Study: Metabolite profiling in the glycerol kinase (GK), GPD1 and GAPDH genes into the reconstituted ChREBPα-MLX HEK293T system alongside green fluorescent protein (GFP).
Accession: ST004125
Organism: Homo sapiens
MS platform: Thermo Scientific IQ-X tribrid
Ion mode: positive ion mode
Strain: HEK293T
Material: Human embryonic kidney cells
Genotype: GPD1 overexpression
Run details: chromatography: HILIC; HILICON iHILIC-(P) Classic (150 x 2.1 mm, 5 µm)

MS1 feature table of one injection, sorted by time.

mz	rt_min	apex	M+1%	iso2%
296.499	9.62	4.0e4	-	-
854.123	9.64	3.7e4	-	-
126.022	9.67	4.7e5	-	-
117.074	9.67	4.7e5	10	-
146.118	9.67	4.0e5	-	-
70.065	9.67	3.5e5	-	-
212.043	9.67	2.7e5	-	-
133.074	9.67	2.7e5	-	-
182.081	9.67	2.1e5	10	14
218.139	9.67	1.5e5	-	-
116.073	9.67	1.5e5	-	-
239.106	9.67	1.2e5	-	-
349.118	9.67	9.6e4	13	-
160.133	9.67	7.8e4	-	-
116.075	9.67	7.6e4	-	-
664.117	9.67	7.2e4	-	-
144.102	9.67	6.9e4	-	-
115.123	9.67	6.9e4	-	-
195.123	9.67	5.6e4	-	-
158.118	9.67	3.7e4	-	-
205.098	9.67	3.6e4	-	-
155.082	9.67	3.5e4	-	-
173.021	9.67	3.4e4	-	-
187.108	9.67	3.3e4	-	-
309.130	9.67	3.2e4	-	-
404.026	9.69	6.4e5	11	-
291.083	9.69	1.4e5	-	-
134.045	9.69	1.4e5	-	-
645.132	9.69	1.3e5	23	19
112.051	9.69	6.5e4	-	-
288.067	9.69	5.1e4	-	-
202.997	9.69	4.8e4	-	-
329.039	9.69	3.3e4	-	-
444.032	9.72	6.4e5	11	-
590.090	9.72	3.5e5	16	-
306.077	9.72	1.8e5	-	-
214.091	9.72	1.7e5	-	-
348.071	9.72	1.6e5	11	-
262.051	9.72	1.5e5	-	-
174.887	9.72	9.1e4	-	-
228.089	9.72	8.1e4	-	-
158.913	9.72	6.5e4	-	-
441.982	9.72	6.0e4	-	-
352.093	9.72	5.1e4	-	-
294.836	9.72	3.5e4	-	-
978.352	9.72	3.2e4	-	-
259.093	9.77	2.7e5	11	-
262.140	9.80	4.7e4	-	-
315.059	9.80	3.9e4	-	-
250.082	9.80	3.6e4	-	-
346.048	9.80	3.3e4	-	-
706.227	9.82	5.7e5	-	-
132.102	9.82	5.4e5	-	-
100.112	9.82	3.8e5	6	-
156.077	9.82	2.5e5	6	-
301.044	9.82	2.2e5	-	-
103.087	9.82	2.2e5	-	-
617.699	9.82	1.9e5	-	-
290.146	9.82	1.6e5	-	-
101.071	9.82	1.4e5	-	-
85.076	9.82	1.4e5	-	-
309.166	9.82	1.2e5	-	-
188.176	9.82	1.1e5	-	-
399.145	9.82	8.6e4	-	-
285.070	9.82	7.5e4	-	-
266.056	9.82	7.1e4	-	-
114.068	9.82	6.8e4	-	-
283.123	9.82	6.7e4	-	-
306.264	9.82	6.4e4	-	-
111.092	9.82	6.4e4	-	-
131.118	9.82	6.3e4	-	-
823.262	9.82	5.7e4	56	-
102.066	9.82	5.0e4	-	-
126.103	9.82	4.6e4	-	-
113.071	9.82	4.6e4	-	-
89.071	9.82	4.6e4	-	-
234.077	9.82	4.6e4	-	-
127.087	9.82	4.3e4	-	-
128.082	9.82	4.2e4	-	-
97.076	9.82	3.9e4	-	-
87.092	9.82	3.9e4	-	-
988.716	9.82	3.3e4	-	-
162.113	9.85	5.1e5	7	-
618.075	9.85	4.8e5	-	-
706.084	9.85	4.7e5	-	-
617.950	9.85	4.3e5	-	-
705.941	9.85	3.6e5	-	-
706.371	9.85	3.6e5	-	-
618.200	9.85	3.4e5	-	-
617.824	9.85	3.0e5	71	-
823.597	9.85	2.3e5	84	-
706.514	9.85	2.0e5	-	-
823.429	9.85	1.4e5	172	-
705.797	9.85	1.2e5	38	-
635.141	9.85	1.2e5	27	-
706.657	9.85	1.2e5	-	-
988.114	9.85	1.2e5	-	-
126.022	9.85	1.1e5	-	-
287.028	9.85	1.1e5	-	-
988.314	9.85	9.7e4	-	-
618.451	9.85	6.9e4	-	-
132.083	9.85	6.5e4	-	-
987.913	9.85	5.6e4	-	-
355.020	9.85	5.2e4	-	-
231.061	9.85	4.6e4	-	-
271.054	9.85	4.2e4	-	-
307.084	9.88	4.0e5	24	-
242.631	9.88	7.0e4	-	-
484.118	9.88	6.1e4	-	-
242.628	9.88	5.6e4	-	-
265.099	9.88	3.9e4	-	-
116.075	9.88	3.5e4	-	-
144.048	9.90	4.0e5	7	4
651.116	9.90	2.1e5	25	18
250.051	9.90	1.8e5	-	-
265.106	9.90	1.4e5	-	-
163.098	9.90	8.1e4	-	-
139.098	9.90	7.4e4	-	-
618.576	9.90	6.2e4	-	-
140.082	9.90	5.7e4	-	-
267.118	9.90	5.6e4	-	-
119.082	9.93	6.9e4	-	-
258.151	9.93	6.7e4	-	-
265.126	9.93	3.8e4	-	-
746.099	9.95	3.1e5	28	9
286.033	9.95	3.5e4	-	-
279.687	9.98	2.4e5	35	-
407.032	10.01	4.2e5	23	11
274.041	10.01	4.0e5	17	13
215.017	10.01	3.2e5	-	-
297.057	10.01	8.2e4	-	-
272.008	10.01	8.0e4	-	-
444.987	10.01	7.5e4	-	-
210.061	10.01	5.8e4	-	-
141.051	10.01	5.8e4	-	-
100.024	10.01	4.9e4	-	-
293.987	10.01	4.4e4	-	-
165.051	10.01	4.0e4	-	-
312.981	10.01	4.0e4	-	-
124.041	10.01	4.0e4	-	-
467.998	10.01	3.9e4	-	-
252.973	10.03	5.0e4	-	-
98.071	10.06	5.2e5	3	-
124.087	10.06	3.2e5	8	-
259.022	10.06	1.8e5	-	-
260.186	10.06	6.9e4	-	-
277.032	10.06	6.8e4	-	-
134.118	10.06	5.4e4	-	-
268.946	10.06	4.5e4	-	-
775.213	10.06	3.9e4	-	-
349.204	10.06	3.2e4	-	-
698.973	10.08	5.8e4	25	-
380.113	10.08	4.6e4	-	-
709.793	10.08	4.6e4	-	-
372.036	10.11	8.4e4	-	-
709.936	10.11	6.2e4	-	-
710.365	10.11	3.8e4	-	-
710.080	10.14	8.5e4	-	-
710.222	10.14	7.1e4	-	-
310.009	10.14	6.8e4	-	-
828.090	10.14	4.2e4	81	-
292.983	10.14	3.3e4	-	-
524.957	10.16	4.7e5	19	16
523.973	10.16	2.8e5	12	-
990.915	10.16	1.4e5	28	-
968.945	10.16	8.5e4	31	-
139.018	10.16	7.4e4	-	-
928.001	10.16	6.4e4	-	-
604.923	10.16	3.2e4	-	-
204.123	10.19	6.5e5	9	-
606.085	10.19	5.4e5	16	6
547.973	10.19	2.9e5	23	13
250.988	10.19	1.0e5	-	-
522.932	10.19	1.0e5	-	-
218.139	10.19	9.9e4	-	-
248.077	10.19	9.6e4	-	-
97.991	10.19	9.0e4	-	-
239.106	10.19	8.8e4	-	-
220.118	10.19	8.2e4	-	-
219.098	10.19	6.8e4	-	-
132.082	10.19	5.5e4	-	-
125.038	10.19	5.5e4	-	-
544.902	10.19	5.4e4	-	-
152.057	10.19	3.4e4	-	-
621.320	10.19	3.2e4	-	-
969.051	10.21	3.5e4	-	-
262.051	10.24	1.1e5	-	-
340.064	10.24	1.0e5	-	-
425.141	10.24	5.8e4	-	-
104.110	10.24	5.6e4	-	-
99.055	10.27	2.1e5	-	-
306.077	10.27	1.7e5	-	-
88.076	10.27	1.5e5	-	-
168.066	10.27	1.4e5	7	-
125.071	10.27	1.3e5	-	-
366.097	10.27	1.3e5	-	-
202.180	10.27	1.0e5	-	-
150.055	10.27	9.4e4	-	-
437.134	10.27	7.1e4	-	-
207.124	10.27	6.2e4	-	-
